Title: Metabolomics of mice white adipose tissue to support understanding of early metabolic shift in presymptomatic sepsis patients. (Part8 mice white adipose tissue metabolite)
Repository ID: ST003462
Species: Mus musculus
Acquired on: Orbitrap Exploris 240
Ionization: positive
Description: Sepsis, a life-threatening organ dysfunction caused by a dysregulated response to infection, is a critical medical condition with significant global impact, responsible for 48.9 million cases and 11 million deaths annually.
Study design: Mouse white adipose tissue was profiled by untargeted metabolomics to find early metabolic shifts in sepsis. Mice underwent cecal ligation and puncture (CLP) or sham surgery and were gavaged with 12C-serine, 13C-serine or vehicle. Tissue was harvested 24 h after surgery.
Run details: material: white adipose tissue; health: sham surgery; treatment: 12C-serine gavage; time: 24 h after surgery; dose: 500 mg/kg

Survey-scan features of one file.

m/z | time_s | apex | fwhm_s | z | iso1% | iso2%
163.977 | 355 | 2.3e5 | 126 | - | - | -
157.083 | 355 | 1.1e5 | 6 | - | - | -
583.395 | 355 | 7.7e4 | 3 | - | - | -
282.883 | 355 | 7.2e4 | 65 | - | - | -
270.155 | 355 | 2.4e5 | 3 | - | - | -
300.199 | 355 | 1.7e5 | 2 | - | - | -
292.201 | 355 | 1.6e5 | 3 | 2 | 27 | -
255.207 | 355 | 9.3e4 | 3 | - | - | -
235.118 | 355 | 6.7e4 | 3 | - | - | -
275.110 | 355 | 5.9e4 | 3 | - | - | -
376.269 | 355 | 5.8e4 | 3 | - | - | -
207.123 | 355 | 5.5e4 | 3 | - | - | -
113.060 | 356 | 4.5e5 | 49 | 1 | 7 | -
585.375 | 356 | 3.6e5 | 3 | 1 | 31 | -
159.102 | 356 | 3.5e5 | 4 | - | - | -
258.170 | 356 | 3.5e5 | 3 | - | - | -
85.065 | 356 | 3.0e5 | 3 | - | - | -
264.188 | 357 | 2.8e5 | 3 | 2 | 35 | -
95.060 | 357 | 1.5e5 | 5 | - | - | -
142.086 | 357 | 6.8e4 | 8 | - | - | -
526.361 | 358 | 4.0e5 | 8 | 2 | 70 | -
250.093 | 358 | 3.6e5 | 3 | - | - | -
344.228 | 358 | 3.3e5 | 3 | - | - | -
201.110 | 358 | 1.1e5 | 3 | - | - | -
165.112 | 359 | 2.0e5 | 4 | - | - | -
183.149 | 359 | 1.7e5 | 4 | - | - | -
103.075 | 359 | 1.0e5 | 4 | - | - | -
199.108 | 359 | 6.5e4 | 4 | - | - | -
198.185 | 359 | 6.0e4 | 62 | - | - | -
177.112 | 360 | 4.1e5 | 3 | - | - | -
261.131 | 360 | 3.8e5 | 3 | - | - | -
362.759 | 361 | 1.9e5 | 3 | 2 | 54 | -
186.112 | 361 | 9.4e4 | 4 | - | - | -
195.113 | 361 | 5.8e4 | 6 | - | - | -
168.102 | 361 | 5.4e4 | 39 | - | - | -
375.767 | 362 | 1.7e5 | 5 | 2 | 60 | -
178.134 | 362 | 7.9e4 | 3 | - | - | -
263.684 | 362 | 6.9e4 | 3 | - | - | -
263.935 | 362 | 6.6e4 | 6 | - | - | -
351.243 | 362 | 4.9e5 | 8 | 3 | 62 | -
157.086 | 362 | 1.4e5 | 2 | - | - | -
269.197 | 362 | 5.6e4 | 3 | - | - | -
313.186 | 363 | 3.8e5 | 5 | 1 | 14 | -
330.212 | 363 | 1.5e5 | 5 | - | - | -
208.133 | 363 | 1.4e5 | 6 | - | - | -
292.201 | 364 | 2.3e5 | 3 | - | - | -
347.145 | 364 | 1.4e5 | 4 | - | - | -
171.114 | 365 | 8.0e4 | 3 | - | - | -
168.138 | 365 | 6.2e4 | 12 | - | - | -
434.780 | 365 | 2.4e5 | 3 | 2 | 50 | -
328.160 | 366 | 1.7e5 | 3 | - | - | -
240.144 | 367 | 5.8e4 | 2 | - | - | -
222.149 | 367 | 4.2e5 | 3 | - | - | -
135.102 | 367 | 3.9e5 | 7 | 1 | 8 | -
113.096 | 367 | 3.8e5 | 5 | 1 | 8 | -
158.118 | 367 | 3.3e5 | 5 | 1 | 7 | -
117.091 | 367 | 2.8e5 | 7 | - | - | -
157.083 | 367 | 2.7e5 | 7 | - | - | -
388.254 | 367 | 2.7e5 | 3 | - | - | -
203.139 | 367 | 1.9e5 | 5 | - | - | -
203.091 | 367 | 1.1e5 | 3 | - | - | -
152.128 | 367 | 9.0e4 | 6 | - | - | -
219.123 | 367 | 8.8e4 | 6 | - | - | -
336.568 | 367 | 5.3e4 | 5 | - | - | -
286.186 | 367 | 5.2e4 | 3 | - | - | -
115.075 | 368 | 1.9e5 | 4 | - | - | -
95.086 | 368 | 1.7e5 | 6 | - | - | -
177.112 | 368 | 1.5e5 | 4 | - | - | -
241.095 | 368 | 8.4e4 | 6 | - | - | -
125.107 | 368 | 6.1e4 | 6 | - | - | -
297.154 | 369 | 5.3e5 | 3 | - | - | -
146.118 | 369 | 1.8e5 | 4 | - | - | -
188.071 | 369 | 3.3e5 | 3 | - | - | -
445.636 | 369 | 2.9e5 | 7 | 3 | 69 | -
282.170 | 369 | 2.2e5 | 3 | - | - | -
205.097 | 369 | 2.0e5 | 3 | - | - | -
141.091 | 369 | 1.1e5 | 31 | - | - | -
405.777 | 369 | 1.1e5 | 3 | - | - | -
334.479 | 369 | 1.1e5 | 5 | - | - | -
667.950 | 369 | 1.0e5 | 7 | 2 | 73 | -
334.730 | 369 | 8.5e4 | 8 | - | - | -
179.128 | 370 | 1.3e5 | 4 | - | - | -
184.144 | 370 | 1.2e5 | 5 | - | - | -
201.110 | 370 | 7.0e4 | 3 | - | - | -
708.076 | 371 | 2.0e5 | 3 | 3 | 113 | -
87.044 | 371 | 1.1e5 | 35 | - | - | -
531.560 | 371 | 1.0e5 | 3 | - | - | -
144.066 | 371 | 9.9e4 | 153 | - | - | -
531.309 | 371 | 7.1e4 | 3 | - | - | -
209.138 | 371 | 4.2e5 | 4 | - | - | -
433.791 | 371 | 1.1e5 | 4 | 2 | 58 | -
177.076 | 371 | 1.0e5 | 4 | - | - | -
517.356 | 372 | 6.1e4 | 4 | 2 | 53 | -
156.152 | 372 | 6.0e4 | 3 | - | - | -
160.133 | 372 | 5.3e4 | 5 | - | - | -
171.115 | 373 | 2.7e5 | 3 | - | - | -
109.101 | 373 | 1.4e5 | 3 | - | - | -
305.157 | 373 | 1.4e5 | 3 | - | - | -
185.115 | 373 | 1.2e5 | 3 | - | - | -
127.125 | 373 | 8.1e4 | 3 | - | - | -
374.239 | 373 | 3.1e5 | 3 | 1 | 15 | -
357.212 | 373 | 1.7e5 | 4 | - | - | -
73.065 | 373 | 1.6e5 | 3 | - | - | -
173.081 | 373 | 1.3e5 | 3 | - | - | -
136.022 | 373 | 1.2e5 | 313 | - | - | -
190.107 | 373 | 1.2e5 | 3 | - | - | -
137.060 | 373 | 6.8e4 | 3 | - | - | -
66.600 | 373 | 6.6e4 | 3 | - | - | -
432.280 | 374 | 2.0e5 | 3 | - | - | -
372.187 | 376 | 3.8e5 | 3 | - | - | -
170.117 | 376 | 1.2e5 | 4 | - | - | -
187.144 | 376 | 1.6e5 | 4 | - | - | -
209.138 | 377 | 4.3e5 | 3 | - | - | -
133.076 | 377 | 2.7e5 | 3 | - | - | -
246.170 | 377 | 2.5e5 | 3 | - | - | -
157.086 | 377 | 1.1e5 | 6 | - | - | -
69.070 | 377 | 7.4e4 | 8 | - | - | -
175.096 | 378 | 6.1e4 | 6 | - | - | -
330.212 | 378 | 2.3e5 | 4 | - | - | -
122.096 | 378 | 1.8e5 | 3 | - | - | -
341.181 | 378 | 1.7e5 | 4 | - | - | -
360.238 | 378 | 8.2e4 | 3 | - | - | -
263.149 | 378 | 6.7e4 | 4 | - | - | -
294.861 | 379 | 5.0e5 | 3 | 3 | 58 | -
227.175 | 379 | 3.5e5 | 5 | 1 | 13 | -
169.086 | 379 | 3.3e5 | 5 | 1 | 12 | -
344.207 | 379 | 1.4e5 | 3 | - | - | -
540.363 | 379 | 1.2e5 | 8 | 3 | 68 | -
231.170 | 379 | 1.0e5 | 3 | - | - | -
405.273 | 379 | 9.1e4 | 9 | - | - | -
882.569 | 379 | 6.8e4 | 3 | - | - | -
185.079 | 379 | 5.7e4 | 5 | - | - | -
187.096 | 380 | 1.5e5 | 4 | - | - | -
199.144 | 380 | 1.4e5 | 4 | - | - | -
204.123 | 380 | 1.3e5 | 4 | - | - | -
109.065 | 380 | 1.1e5 | 5 | - | - | -
476.307 | 380 | 1.0e5 | 3 | - | - | -
266.147 | 380 | 9.7e4 | 3 | - | - | -
267.144 | 380 | 9.3e4 | 3 | - | - | -
154.123 | 380 | 6.6e4 | 5 | - | - | -
183.102 | 380 | 4.9e5 | 5 | 1 | 10 | -
278.186 | 380 | 3.9e5 | 3 | - | - | -
284.170 | 380 | 1.2e5 | 3 | - | - | -
388.233 | 380 | 1.2e5 | 3 | - | - | -
165.091 | 380 | 1.1e5 | 21 | - | - | -
152.020 | 380 | 9.9e4 | 4 | - | - | -
405.524 | 380 | 8.8e4 | 7 | - | - | -
223.094 | 380 | 7.8e4 | 20 | - | - | -
201.112 | 380 | 5.7e4 | 8 | - | - | -
418.265 | 381 | 2.7e5 | 4 | 1 | 24 | -
239.137 | 381 | 2.2e5 | 4 | - | - | -
172.133 | 381 | 1.9e5 | 4 | - | - | -
540.029 | 381 | 1.4e5 | 8 | 1 | 24 | -
149.023 | 381 | 7.5e4 | 8 | - | - | -
211.094 | 381 | 6.2e4 | 24 | - | - | -
503.325 | 382 | 5.8e5 | 3 | 1 | 28 | 31
252.166 | 382 | 4.5e5 | 3 | - | - | -
156.138 | 382 | 2.2e5 | 3 | - | - | -
185.117 | 382 | 9.4e4 | 14 | - | - | -
112.112 | 382 | 5.7e4 | 5 | - | - | -
405.775 | 382 | 5.6e4 | 8 | - | - | -
83.049 | 382 | 5.3e4 | 6 | - | - | -
167.107 | 382 | 1.9e5 | 20 | - | - | -
253.227 | 382 | 1.6e5 | 3 | - | - | -
225.110 | 382 | 1.2e5 | 21 | - | - | -
287.081 | 382 | 8.7e4 | 3 | - | - | -
175.090 | 382 | 7.3e4 | 38 | - | - | -
148.097 | 382 | 6.8e4 | 157 | - | - | -
253.164 | 383 | 5.4e5 | 3 | 1 | 9 | -
188.152 | 383 | 3.5e5 | 3 | - | - | -
416.228 | 383 | 3.4e5 | 3 | 1 | 22 | -
416.212 | 383 | 3.0e5 | 3 | - | - | -
128.131 | 383 | 9.1e4 | 3 | - | - | -
419.316 | 383 | 8.3e4 | 313 | - | - | -
181.086 | 383 | 6.1e4 | 8 | - | - | -
102.091 | 384 | 1.6e5 | 11 | - | - | -
283.213 | 384 | 1.2e5 | 3 | - | - | -
199.097 | 384 | 7.9e4 | 8 | - | - | -
278.888 | 384 | 7.6e4 | 64 | - | - | -
419.775 | 385 | 1.9e5 | 3 | 2 | 50 | -
304.175 | 385 | 1.2e5 | 314 | - | - | -
581.380 | 385 | 9.0e4 | 3 | - | - | -
197.128 | 385 | 6.4e4 | 5 | - | - | -
237.133 | 385 | 6.4e4 | 3 | - | - | -
246.206 | 385 | 5.6e4 | 4 | - | - | -
149.074 | 385 | 4.8e5 | 3 | - | - | -
301.119 | 385 | 3.3e5 | 3 | - | - | -
261.127 | 385 | 3.2e5 | 3 | - | - | -
279.136 | 385 | 1.9e5 | 4 | 1 | 20 | -
278.233 | 385 | 1.6e5 | 3 | - | - | -
211.144 | 385 | 1.2e5 | 4 | - | - | -
350.207 | 386 | 7.9e4 | 3 | - | - | -
385.207 | 386 | 6.7e4 | 3 | - | - | -
358.222 | 387 | 3.1e5 | 3 | - | - | -
129.055 | 387 | 2.3e5 | 3 | - | - | -
374.238 | 387 | 1.9e5 | 3 | - | - | -
101.060 | 387 | 1.6e5 | 5 | - | - | -
248.900 | 387 | 6.2e4 | 65 | - | - | -
125.060 | 387 | 5.7e4 | 20 | - | - | -
207.099 | 387 | 5.5e4 | 4 | - | - | -
